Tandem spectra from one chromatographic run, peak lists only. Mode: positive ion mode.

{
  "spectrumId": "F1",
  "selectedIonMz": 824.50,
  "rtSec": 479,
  "mz_values": [645.332,796.495,801.256,801.755,803.289,804.265,806.449,807.288,808.491,808.834,809.332,809.832,810.323,810.498,811.491,812.253,816.484,818.473,819.472,819.828,820.316,820.475],
  "intensity_values": [1575,1469,2373,1504,1498,1691,1042,1198,2766,10000,9473,4509,2249,2373,1484,1370,1177,2317,2129,2045,2172,1003]
}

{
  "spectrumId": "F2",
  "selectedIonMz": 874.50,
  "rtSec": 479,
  "mz_values": [733.335,733.835,851.490,852.500,853.516,854.509,854.989,855.498,856.945,859.454,859.997,860.494,861.499,862.495,863.461,863.544,864.471,864.540,865.461,866.497,868.504,872.515],
  "intensity_values": [7451,4387,2800,4138,2725,3464,2874,2737,2815,3184,5488,6611,3938,5049,3120,2979,10000,3804,8120,3860,3054,3286]
}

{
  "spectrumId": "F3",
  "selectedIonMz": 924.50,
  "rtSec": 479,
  "mz_values": [675.819,733.332,733.834,901.501,902.481,905.486,906.484,907.478,907.557,908.498,908.971,909.522,910.523,910.986,912.455,914.501,916.517,918.517,919.033,919.554,920.553,921.545],
  "intensity_values": [790,1650,1260,1103,1370,10000,7095,1180,2444,3328,1110,1394,1521,868,893,823,1236,1065,895,1481,2037,1558]
}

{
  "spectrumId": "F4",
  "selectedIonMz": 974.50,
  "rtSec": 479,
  "mz_values": [733.336,733.839,734.338,744.328,744.829,752.318,752.810,951.409,951.987,952.436,953.519,954.011,954.189,954.533,959.557,960.572,961.531,965.574,966.528,967.512,971.559,972.561],
  "intensity_values": [10000,9404,5039,3728,2179,3018,2620,7026,2012,5640,4058,2089,2161,1938,7695,2993,2729,1798,2102,1799,5527,3203]
}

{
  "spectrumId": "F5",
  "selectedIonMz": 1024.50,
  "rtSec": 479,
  "mz_values": [744.319,752.311,752.821,763.301,763.809,771.299,774.298,1001.571,1002.581,1003.547,1004.553,1005.572,1006.554,1012.100,1012.547,1017.156,1017.595,1018.639,1019.559,1020.514,1021.518,1022.515],
  "intensity_values": [289,442,258,543,412,327,267,379,251,732,587,328,282,260,251,273,321,376,383,10000,6187,2358]
}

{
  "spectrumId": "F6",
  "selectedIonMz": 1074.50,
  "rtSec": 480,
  "mz_values": [733.342,733.843,812.764,1043.627,1054.604,1055.579,1056.378,1056.590,1057.600,1058.453,1058.517,1058.581,1059.040,1059.473,1060.505,1060.635,1061.648,1065.191,1069.990,1070.613,1071.631,1072.606],
  "intensity_values": [2717,2170,2124,2391,5122,4656,2220,8115,5977,6685,1870,3931,1962,3357,4014,6548,5889,2230,2339,10000,4124,7051]
}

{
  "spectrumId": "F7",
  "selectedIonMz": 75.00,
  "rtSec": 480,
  "mz_values": [50.015,51.025,53.001,53.039,54.007,55.055,56.048,57.036,58.027,58.064,59.049,60.043,60.079,60.986,61.027,61.038,67.987,69.045,70.063,72.043,72.079,73.063],
  "intensity_values": [265,404,1193,458,276,235,187,189,443,145,10000,292,685,391,840,839,103,1731,735,424,425,270]
}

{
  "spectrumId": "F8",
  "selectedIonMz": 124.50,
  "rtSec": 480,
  "mz_values": [51.026,55.054,58.066,59.050,59.073,65.039,67.052,69.069,70.064,72.080,73.064,77.039,79.053,91.053,93.064,108.080,109.084,114.066,114.089,115.059,118.085,121.033],
  "intensity_values": [1138,1698,6885,4597,1664,1718,1172,1635,1338,1582,3931,1539,1177,1523,1076,1659,1541,1021,1251,1993,10000,1637]
}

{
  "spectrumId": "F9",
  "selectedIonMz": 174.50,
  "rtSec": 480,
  "mz_values": [69.070,73.063,77.040,91.054,103.044,117.065,120.082,121.029,130.061,133.064,135.045,135.102,146.070,149.025,153.092,158.096,161.099,162.111,163.039,163.124,170.101,171.105],
  "intensity_values": [3110,3130,2698,2727,3940,3245,3042,2739,2993,3887,4434,4519,4155,10000,2708,2947,2593,9976,7021,2795,4495,2583]
}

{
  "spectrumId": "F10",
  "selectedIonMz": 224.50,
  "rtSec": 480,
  "mz_values": [93.071,100.077,121.068,129.068,130.061,141.001,145.103,147.077,149.023,159.065,165.056,177.124,188.073,203.140,205.160,206.160,207.178,209.151,216.160,219.174,220.182,222.106],
  "intensity_values": [2415,2778,1272,2297,1490,1343,2122,1372,7729,2317,1792,1328,1331,1381,10000,2040,1205,1210,2397,1476,3782,1493]
}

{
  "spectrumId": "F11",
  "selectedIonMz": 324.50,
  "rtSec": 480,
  "mz_values": [133.091,136.078,166.050,176.097,197.926,207.070,217.097,225.101,228.078,229.112,289.117,297.147,301.138,303.143,304.200,305.154,307.170,307.253,314.130,316.182,317.112,321.130],
  "intensity_values": [7153,3357,4255,3506,3442,4436,4399,3320,3325,3999,4155,7251,10000,5386,5610,4446,3313,3691,5913,3552,9888,3384]
}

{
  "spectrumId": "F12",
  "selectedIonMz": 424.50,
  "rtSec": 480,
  "mz_values": [86.060,89.060,133.086,149.097,177.118,207.033,266.218,285.145,295.105,371.229,405.249,405.762,407.180,409.188,411.208,412.224,415.139,415.256,416.200,416.262,418.235,421.177],
  "intensity_values": [2085,2106,5396,3286,2450,2971,2881,2043,2150,2046,2058,3262,2585,3721,3276,2080,2632,10000,2318,3379,2328,2935]
}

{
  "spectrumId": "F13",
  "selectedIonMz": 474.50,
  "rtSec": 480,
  "mz_values": [89.059,133.087,147.065,177.114,221.139,265.168,341.021,371.230,415.256,429.093,445.121,445.256,446.127,447.122,453.210,454.290,454.793,455.244,459.282,460.286,461.285,471.228],
  "intensity_values": [1736,3367,434,2235,755,533,815,453,632,779,1082,2028,444,405,1137,845,565,845,10000,4473,1333,444]
}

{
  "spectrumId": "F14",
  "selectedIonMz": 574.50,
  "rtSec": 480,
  "mz_values": [89.059,133.085,155.069,177.111,195.118,243.121,261.133,287.146,305.156,349.183,499.268,543.297,544.303,545.302,557.268,560.325,561.329,562.329,565.280,566.285,567.283,570.359],
  "intensity_values": [573,1300,568,591,278,292,387,388,576,431,423,9058,3462,1041,388,7075,3669,1305,10000,2610,806,303]
}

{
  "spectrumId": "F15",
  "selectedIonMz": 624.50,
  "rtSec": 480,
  "mz_values": [120.082,284.090,403.164,431.156,445.253,446.253,544.241,574.297,575.290,601.289,603.793,604.296,604.797,605.334,609.314,610.182,610.360,614.784,615.284,615.785,616.286,622.770],
  "intensity_values": [1104,1312,1385,1442,4006,1138,1527,3984,1498,1105,10000,7612,3174,2355,1433,1656,2588,4556,4121,1234,1553,3098]
}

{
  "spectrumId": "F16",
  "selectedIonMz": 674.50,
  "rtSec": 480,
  "mz_values": [445.254,446.149,574.297,641.393,641.896,642.397,642.903,645.335,646.336,649.894,650.397,650.894,651.282,651.782,652.285,652.813,653.325,660.874,661.379,664.388,666.383],
  "intensity_values": [4724,1730,4260,1758,3894,3457,1721,10000,4175,2930,3225,1577,2681,1798,1505,3616,1899,2211,1605,1748,1827]
}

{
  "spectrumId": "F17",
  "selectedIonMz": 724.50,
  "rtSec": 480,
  "mz_values": [175.119,187.071,242.077,361.135,371.119,389.132,445.252,446.153,446.254,543.167,561.181,574.294,575.297,632.301,632.803,645.329,646.335,647.336,686.811,690.236,708.246,709.247],
  "intensity_values": [1042,1536,1683,1025,946,2947,6445,1450,1410,1436,2231,6260,2145,1522,1471,10000,4380,1185,901,1580,2751,1115]
}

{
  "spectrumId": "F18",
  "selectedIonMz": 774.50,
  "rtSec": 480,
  "mz_values": [645.331,752.308,752.810,753.311,753.812,754.316,755.317,755.814,756.316,758.410,763.300,763.801,764.303,764.800,766.303,768.850,769.350,769.854,770.354,771.289,771.790,772.289],
  "intensity_values": [302,5132,10000,4695,2200,575,919,614,334,346,1537,1372,803,347,335,1848,1547,789,352,797,628,415]
}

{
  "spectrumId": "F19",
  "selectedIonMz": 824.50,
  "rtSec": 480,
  "mz_values": [574.299,645.332,758.415,801.761,803.302,804.268,804.474,808.496,808.837,809.339,809.491,809.840,810.329,810.511,810.829,811.503,816.497,818.477,819.486,819.824,820.330,820.454],
  "intensity_values": [1565,1936,1473,2101,2476,1654,1573,3848,9966,10000,1877,4448,2571,3320,1383,1661,1783,4114,1433,2029,1698,2252]
}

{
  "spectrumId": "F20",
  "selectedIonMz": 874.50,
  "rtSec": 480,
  "mz_values": [733.325,834.234,842.224,851.472,852.494,854.501,855.485,858.471,860.005,860.503,862.478,863.007,863.440,864.474,865.020,865.485,866.479,867.003,869.505,871.513,872.011,874.490],
  "intensity_values": [3376,2472,2428,3933,4836,4783,2212,2749,3833,5645,5049,3052,3770,10000,2462,5293,3486,2223,2222,4639,2290,3206]
}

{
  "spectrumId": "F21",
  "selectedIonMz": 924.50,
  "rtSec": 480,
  "mz_values": [733.328,733.841,895.527,901.488,902.014,904.508,905.500,906.486,907.534,908.539,909.469,910.011,910.523,910.994,914.196,915.539,916.050,916.523,918.507,919.558,920.483,920.573],
  "intensity_values": [1235,1026,876,832,1228,1020,10000,6021,5127,2678,1164,1492,1538,1141,1098,1847,1025,840,1054,1827,865,959]
}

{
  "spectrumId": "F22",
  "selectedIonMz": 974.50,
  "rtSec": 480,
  "mz_values": [733.339,733.835,734.338,734.839,744.320,744.821,752.317,752.817,753.315,950.537,951.407,952.435,953.511,954.167,954.528,959.548,960.523,961.517,965.573,967.848,971.550,972.555],
  "intensity_values": [10000,9683,4248,1899,3328,1937,3733,2700,1158,1169,3784,3208,2627,1473,1604,3384,3208,2389,1326,1432,2134,2469]
}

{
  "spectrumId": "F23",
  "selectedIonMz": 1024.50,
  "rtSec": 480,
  "mz_values": [733.330,733.841,744.321,744.816,752.313,752.807,768.854,771.293,774.787,782.290,1001.555,1002.556,1003.542,1005.542,1006.540,1009.444,1017.514,1018.635,1019.561,1020.509,1021.509,1022.517],
  "intensity_values": [331,273,310,352,567,366,266,285,328,268,553,325,665,952,381,311,271,321,579,10000,5146,1644]
}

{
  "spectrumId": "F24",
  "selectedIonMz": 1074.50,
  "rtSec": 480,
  "mz_values": [733.336,1052.682,1053.640,1054.586,1055.595,1056.586,1057.600,1058.466,1059.454,1060.452,1060.524,1060.647,1061.047,1061.544,1061.627,1062.547,1067.081,1067.672,1070.142,1070.606,1071.612,1072.583],
  "intensity_values": [1685,1458,1510,3877,3040,7256,5474,10000,2085,1917,1526,2258,1797,2024,3049,1803,2134,1414,1753,6753,5083,3015]
}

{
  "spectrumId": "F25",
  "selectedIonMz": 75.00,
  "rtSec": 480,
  "mz_values": [50.014,51.020,53.001,53.037,53.997,55.053,56.047,57.034,58.029,58.061,59.048,60.045,60.077,61.035,62.986,63.998,67.054,69.043,70.041,70.062,72.041,72.081],
  "intensity_values": [400,322,1771,493,412,501,254,256,131,132,10000,1053,350,1320,267,179,231,1904,572,757,383,191]
}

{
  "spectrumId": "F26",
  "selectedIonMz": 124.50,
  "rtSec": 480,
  "mz_values": [55.055,58.066,59.050,59.074,65.039,69.071,70.067,72.081,73.065,77.038,80.051,91.055,93.057,107.079,108.083,109.013,114.092,115.078,118.087,119.089,121.031,122.098],
  "intensity_values": [706,3589,3489,1046,1393,685,1304,1024,2764,1364,1102,758,671,715,759,760,710,743,10000,980,1466,1331]
}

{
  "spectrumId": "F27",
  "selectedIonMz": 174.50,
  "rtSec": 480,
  "mz_values": [55.055,59.050,73.065,77.037,79.053,81.069,84.960,89.061,91.053,93.059,107.086,130.070,133.064,135.043,135.095,149.023,156.079,158.095,162.111,163.037,170.099,171.110],
  "intensity_values": [4316,4077,4048,4568,4128,4443,3750,3748,7192,5796,4507,4001,4136,4846,6367,9482,3892,5225,10000,6040,4810,4194]
}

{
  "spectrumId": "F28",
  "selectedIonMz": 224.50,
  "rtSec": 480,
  "mz_values": [69.070,93.071,100.075,111.112,117.072,119.084,129.068,149.023,159.066,160.091,161.096,163.042,165.053,173.086,177.055,205.159,206.157,216.158,217.107,217.176,219.178,220.183],
  "intensity_values": [1864,2090,4116,1853,1647,1833,2094,10000,3025,1716,2085,1628,2983,1940,2612,6792,1892,4688,2129,2236,2019,3445]
}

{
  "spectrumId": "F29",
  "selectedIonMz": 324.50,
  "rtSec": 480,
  "mz_values": [117.064,131.083,133.091,157.090,177.101,183.106,195.124,197.926,215.128,223.134,251.173,283.170,292.150,301.138,302.187,304.195,307.164,311.202,312.192,313.156,317.115,319.135],
  "intensity_values": [2737,2878,6377,2366,2710,2332,2406,4666,3003,3047,2998,2520,2546,10000,4932,3291,2344,4731,3613,4739,5049,3091]
}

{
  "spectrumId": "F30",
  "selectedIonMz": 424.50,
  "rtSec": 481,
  "mz_values": [89.061,133.084,149.022,149.098,177.111,185.118,207.033,221.084,221.130,266.211,295.103,341.025,385.151,386.208,389.195,405.760,409.188,411.215,415.253,416.250,418.211,421.142],
  "intensity_values": [3232,5347,2291,2295,3433,2822,2705,3899,2151,3066,3354,2384,3213,2764,2159,2512,4744,2450,10000,5029,2788,2153]
}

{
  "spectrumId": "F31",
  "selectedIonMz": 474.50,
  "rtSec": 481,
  "mz_values": [89.059,133.085,177.112,221.084,221.138,265.163,341.018,342.016,369.124,371.228,415.253,429.088,431.089,445.123,445.250,446.120,453.209,454.289,455.252,459.280,460.284,461.289],
  "intensity_values": [1996,3716,1932,417,546,743,1147,484,357,344,425,958,360,963,1562,505,1159,570,460,10000,3303,972]
}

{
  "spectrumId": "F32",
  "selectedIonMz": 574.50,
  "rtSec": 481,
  "mz_values": [89.060,133.086,155.070,173.080,177.112,239.148,261.133,305.159,349.188,455.249,499.276,543.302,544.306,545.306,560.327,561.332,562.331,563.333,565.284,566.287,567.289,568.310],
  "intensity_values": [586,1276,562,299,617,339,345,588,370,299,437,10000,3672,1105,7344,3625,1252,321,7280,2014,588,298]
}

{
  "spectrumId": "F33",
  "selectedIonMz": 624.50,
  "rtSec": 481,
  "mz_values": [120.081,284.087,403.162,431.155,445.253,544.239,574.297,575.297,588.372,603.792,604.291,604.795,605.329,609.305,610.178,610.352,611.352,614.784,615.282,615.779,616.302,622.769],
  "intensity_values": [1318,1134,1379,1398,3735,1283,4709,1505,1163,10000,8086,3513,2756,1484,1649,2688,1076,4453,4421,1170,1323,3337]
}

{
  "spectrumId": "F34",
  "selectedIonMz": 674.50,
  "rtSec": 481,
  "mz_values": [428.137,445.251,446.147,574.292,641.896,642.401,645.330,646.327,649.889,650.388,650.902,651.283,651.787,652.290,652.809,653.316,654.318,660.876,661.376,664.382,666.391,668.876],
  "intensity_values": [1494,4631,2014,3223,2761,1870,10000,3589,2272,3057,1356,4136,1506,2417,2683,2871,1340,1880,1647,1636,1841,1506]
}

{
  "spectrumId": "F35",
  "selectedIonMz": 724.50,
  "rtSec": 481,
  "mz_values": [175.118,187.069,242.076,260.086,361.134,389.130,445.250,446.150,446.254,543.165,561.178,574.292,575.294,632.301,632.801,645.328,646.332,647.333,687.304,690.235,708.244,709.243],
  "intensity_values": [1033,1578,1844,1024,1033,2744,6230,1545,1597,1570,2228,6885,1879,1664,1544,10000,4568,1178,963,1693,2534,1047]
}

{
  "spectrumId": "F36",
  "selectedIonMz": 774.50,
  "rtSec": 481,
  "mz_values": [445.250,645.331,752.307,752.810,753.311,753.813,754.315,755.312,755.814,756.312,758.411,763.301,763.800,764.299,764.801,768.851,769.351,769.851,770.356,771.288,771.791,772.285],
  "intensity_values": [285,383,5107,10000,3066,1614,595,1022,692,368,343,1584,1190,768,355,1853,2028,835,261,1183,871,618]
}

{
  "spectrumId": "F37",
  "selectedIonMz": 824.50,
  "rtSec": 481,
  "mz_values": [645.333,801.256,802.255,803.305,804.265,805.270,807.487,808.488,808.835,809.335,809.501,809.833,810.332,810.508,811.499,812.251,816.495,818.482,819.486,819.819,820.325,820.493],
  "intensity_values": [1477,1531,1327,1830,1516,1192,1075,2605,10000,7769,1576,4673,1965,2664,1064,1113,1349,3054,2313,1804,1539,1150]
}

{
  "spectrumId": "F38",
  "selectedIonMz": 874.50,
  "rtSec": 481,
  "mz_values": [733.337,838.493,851.245,851.499,852.504,854.461,858.471,859.504,859.978,860.496,861.486,862.476,863.543,864.471,864.528,865.460,866.494,867.495,869.803,871.013,871.534,872.532],
  "intensity_values": [3813,3538,3186,4644,4197,3223,3228,3752,3779,5732,4946,4763,3965,9946,5923,10000,3877,4236,4050,3530,3433,4609]
}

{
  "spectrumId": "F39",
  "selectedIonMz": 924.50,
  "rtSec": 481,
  "mz_values": [901.510,902.019,902.528,905.479,906.292,906.484,907.007,907.539,908.492,909.474,909.979,910.495,914.168,915.534,916.025,916.532,918.479,919.568,920.469,920.557,921.592,922.183],
  "intensity_values": [1206,1105,1077,10000,1031,5186,1028,4597,2428,1184,1290,2139,1085,1823,1139,1611,1160,1726,1035,1220,1167,1407]
}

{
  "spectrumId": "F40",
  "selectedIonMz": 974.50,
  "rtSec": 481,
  "mz_values": [645.327,733.333,733.834,734.326,734.840,744.326,744.824,752.308,752.811,950.557,951.398,952.429,953.502,953.852,954.522,959.547,960.553,961.177,961.518,967.529,971.561,972.548],
  "intensity_values": [1154,10000,7354,3406,1357,2991,2148,2734,2688,1537,3352,2260,2023,1597,1499,3623,1720,1075,1337,1053,1873,1292]
}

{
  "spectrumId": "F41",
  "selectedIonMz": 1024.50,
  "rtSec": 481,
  "mz_values": [733.324,744.323,752.310,752.809,763.297,771.287,782.774,1001.525,1002.061,1002.544,1003.542,1004.575,1005.528,1006.556,1009.038,1015.519,1016.606,1018.591,1020.509,1021.511,1022.063,1022.505],
  "intensity_values": [339,325,593,367,486,363,318,377,359,593,649,559,802,352,326,414,389,344,10000,5830,319,2500]
}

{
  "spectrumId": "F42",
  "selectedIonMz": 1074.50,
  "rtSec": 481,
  "mz_values": [812.242,1042.575,1054.577,1054.650,1056.595,1057.594,1057.912,1058.449,1058.595,1059.477,1059.563,1060.478,1060.635,1061.486,1061.634,1061.979,1062.614,1070.535,1070.633,1071.625,1072.554,1072.618],
  "intensity_values": [1547,1621,2610,2676,10000,6909,1689,5015,3210,2822,1572,3735,3347,1575,4465,1824,1639,1583,7700,6924,1649,3833]
}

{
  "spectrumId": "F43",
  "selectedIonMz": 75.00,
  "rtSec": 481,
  "mz_values": [50.014,51.024,52.028,53.000,53.039,55.051,55.932,58.028,58.065,59.048,60.043,60.081,60.986,61.033,63.993,65.038,69.042,70.064,72.077],
  "intensity_values": [118,636,361,1661,403,453,165,127,381,10000,435,642,172,1824,133,672,1711,1114,377]
}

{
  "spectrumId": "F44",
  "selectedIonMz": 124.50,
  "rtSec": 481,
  "mz_values": [55.054,56.049,58.066,59.049,59.072,65.039,67.046,69.069,70.066,72.081,73.065,77.038,91.055,93.060,107.066,109.012,114.094,116.071,117.065,118.086,119.090,121.027],
  "intensity_values": [998,1041,4209,3657,1348,3472,1799,1265,2095,1493,3665,1847,1875,1807,1100,975,1099,1110,1277,10000,1293,1478]
}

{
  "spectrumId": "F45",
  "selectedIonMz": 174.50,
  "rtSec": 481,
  "mz_values": [59.050,73.065,84.960,105.034,107.086,115.051,128.056,129.053,130.086,135.045,135.105,136.078,149.023,151.110,157.101,161.098,162.109,163.039,165.093,170.102,171.109,172.108],
  "intensity_values": [3694,3643,2306,2317,3206,2418,2629,2234,2649,4570,2561,2568,8525,2191,2742,2644,10000,5493,3591,4355,4902,2179]
}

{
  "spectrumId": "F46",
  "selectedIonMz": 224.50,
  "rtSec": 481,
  "mz_values": [93.066,100.072,111.116,121.065,129.065,133.099,141.002,149.023,159.064,165.058,170.104,173.085,177.052,177.129,193.147,205.159,214.089,216.158,217.105,217.161,219.176,220.181],
  "intensity_values": [1545,2876,2140,1425,1921,1525,1644,7974,2318,2061,1521,2225,1433,1517,1527,10000,1709,2769,2268,2086,3513,5303]
}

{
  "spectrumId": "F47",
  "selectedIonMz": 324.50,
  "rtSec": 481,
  "mz_values": [89.058,111.115,112.895,133.085,173.080,177.114,187.079,197.928,217.099,289.124,301.137,302.201,303.138,304.196,305.160,307.178,307.233,311.208,314.133,317.118,319.122,321.141],
  "intensity_values": [3977,3284,3691,6953,3347,3289,3481,7354,3774,6836,10000,4446,6846,3354,3191,4802,3855,4529,3240,8804,4253,6865]
}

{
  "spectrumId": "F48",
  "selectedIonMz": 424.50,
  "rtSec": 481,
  "mz_values": [86.058,89.059,133.084,147.062,149.093,177.113,207.030,221.085,295.103,297.120,363.233,371.229,387.155,402.184,404.754,405.159,405.764,409.185,411.230,414.256,415.258,416.260],
  "intensity_values": [1776,2272,4031,2015,2590,1760,2051,3433,1980,1816,1665,2289,1736,1759,1702,1765,2462,2944,2404,2947,10000,2358]
}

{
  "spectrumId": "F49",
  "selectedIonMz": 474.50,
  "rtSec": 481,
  "mz_values": [89.058,133.084,175.105,177.110,221.084,221.135,265.163,341.014,388.230,415.255,429.083,445.117,445.251,446.119,446.254,453.206,454.283,454.786,455.251,459.278,460.284,461.285],
  "intensity_values": [1688,3306,373,1920,386,722,461,826,393,549,534,1102,2037,630,385,1094,989,585,779,10000,3577,1007]
}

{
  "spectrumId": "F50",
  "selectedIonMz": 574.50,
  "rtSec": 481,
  "mz_values": [87.042,89.058,133.085,155.070,177.111,239.148,261.133,305.158,349.184,455.247,499.278,543.301,544.305,545.307,560.327,561.334,562.337,565.283,566.289,567.280,568.304,570.357],
  "intensity_values": [307,629,1387,625,610,312,452,615,448,409,555,10000,4148,1147,8354,3948,1384,7422,2238,880,363,357]
}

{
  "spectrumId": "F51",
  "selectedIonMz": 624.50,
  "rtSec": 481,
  "mz_values": [120.082,355.074,403.162,431.155,445.254,544.241,574.295,575.307,586.367,587.337,588.366,594.359,603.794,604.297,604.796,605.335,610.186,610.354,614.786,615.286,615.788,622.770],
  "intensity_values": [1442,1462,1562,1879,3840,1451,4751,1616,1349,1919,1802,1556,10000,9268,4089,3508,2303,2898,4617,4395,1843,3865]
}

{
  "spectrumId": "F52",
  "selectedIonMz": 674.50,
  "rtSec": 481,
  "mz_values": [445.246,574.293,576.254,641.385,641.894,642.396,642.894,645.326,646.330,649.888,650.385,650.897,651.281,651.775,652.299,652.804,653.305,655.405,660.876,661.377,664.381,666.370],
  "intensity_values": [5068,4387,1742,2068,4231,4282,2444,10000,3621,3196,5254,1948,5527,2139,3169,2123,3145,1835,2240,1772,2117,1941]
}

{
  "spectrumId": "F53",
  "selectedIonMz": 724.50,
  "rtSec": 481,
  "mz_values": [175.117,187.070,242.076,260.087,359.120,361.134,389.129,445.249,446.150,446.253,543.169,561.175,574.291,575.295,632.301,632.804,645.327,646.333,647.332,690.233,708.246,709.245],
  "intensity_values": [931,1511,1611,1005,849,952,2852,6055,900,1395,1401,2278,5972,1940,1876,1104,10000,4434,1244,1725,2864,1133]
}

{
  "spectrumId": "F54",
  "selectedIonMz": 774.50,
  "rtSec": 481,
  "mz_values": [645.329,752.307,752.807,753.308,753.814,754.314,755.310,755.814,756.313,758.409,763.300,763.799,764.301,764.801,765.305,768.849,769.350,769.853,770.350,771.287,771.786,772.288],
  "intensity_values": [449,8647,10000,7407,2803,786,1364,969,677,394,2384,2566,1125,578,371,2756,2084,992,439,1703,1106,762]
}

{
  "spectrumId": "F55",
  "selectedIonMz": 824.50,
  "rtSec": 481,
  "mz_values": [645.333,758.415,801.258,801.761,802.264,803.306,804.271,804.468,807.486,808.496,808.837,809.339,809.507,809.841,810.344,810.497,816.499,818.479,819.465,819.827,820.335,820.493],
  "intensity_values": [1631,1268,2120,1439,1262,1277,1761,1346,1472,3909,10000,9272,1650,4370,2183,2109,1259,2986,1748,1862,1528,1715]
}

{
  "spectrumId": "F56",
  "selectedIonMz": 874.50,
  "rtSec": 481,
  "mz_values": [733.331,847.533,850.474,851.469,852.507,854.478,854.977,855.480,860.010,860.506,861.485,862.479,863.015,863.511,864.023,864.493,865.455,866.457,867.490,871.013,871.520,872.038],
  "intensity_values": [3513,2874,3208,2710,3345,2581,2590,3042,4189,5205,3940,3752,2864,5415,3369,10000,6001,2678,4011,2930,3323,2625]
}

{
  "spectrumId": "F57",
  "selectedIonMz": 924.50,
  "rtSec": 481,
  "mz_values": [675.819,733.325,733.832,752.307,755.307,901.516,902.017,903.497,905.491,906.489,907.537,908.556,909.988,914.168,915.522,916.040,916.542,919.568,920.565,921.561,922.018,922.523],
  "intensity_values": [1481,2252,2035,2120,1296,1125,1158,1605,10000,5669,4526,2852,1132,1332,1429,1267,2080,1235,1140,2474,1230,1075]
}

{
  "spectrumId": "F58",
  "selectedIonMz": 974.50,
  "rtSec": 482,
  "mz_values": [645.331,733.332,733.832,734.329,734.845,744.323,744.824,745.323,752.304,752.808,951.402,952.453,953.503,954.185,958.532,959.560,960.554,961.502,962.499,966.522,971.552,972.551],
  "intensity_values": [1549,10000,7925,3376,1165,4102,4026,1276,3726,2646,3469,1970,1433,1142,1140,2852,2158,1282,1148,1282,1805,1221]
}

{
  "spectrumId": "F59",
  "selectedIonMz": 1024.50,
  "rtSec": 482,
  "mz_values": [744.325,744.830,752.310,752.808,753.339,763.300,769.350,771.292,771.795,774.290,1001.572,1002.044,1002.551,1003.528,1003.590,1005.573,1018.599,1019.653,1020.514,1021.060,1021.518,1022.521],
  "intensity_values": [421,392,747,460,470,644,380,627,399,410,856,529,628,520,562,369,753,469,10000,360,6304,1942]
}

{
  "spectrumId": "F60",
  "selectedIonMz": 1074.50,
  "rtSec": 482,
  "mz_values": [752.316,1053.290,1054.601,1055.576,1056.593,1057.610,1058.460,1058.581,1059.469,1059.600,1060.477,1060.630,1061.619,1062.552,1065.599,1066.603,1067.037,1067.590,1069.564,1070.620,1071.614,1072.621],
  "intensity_values": [1917,1626,5308,4312,8784,5430,4622,2925,6089,2163,1814,4214,3389,1637,1815,1628,3025,1637,1929,10000,4060,2413]
}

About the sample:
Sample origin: Homo sapiens
Mass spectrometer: TripleTOF 5600+
Sample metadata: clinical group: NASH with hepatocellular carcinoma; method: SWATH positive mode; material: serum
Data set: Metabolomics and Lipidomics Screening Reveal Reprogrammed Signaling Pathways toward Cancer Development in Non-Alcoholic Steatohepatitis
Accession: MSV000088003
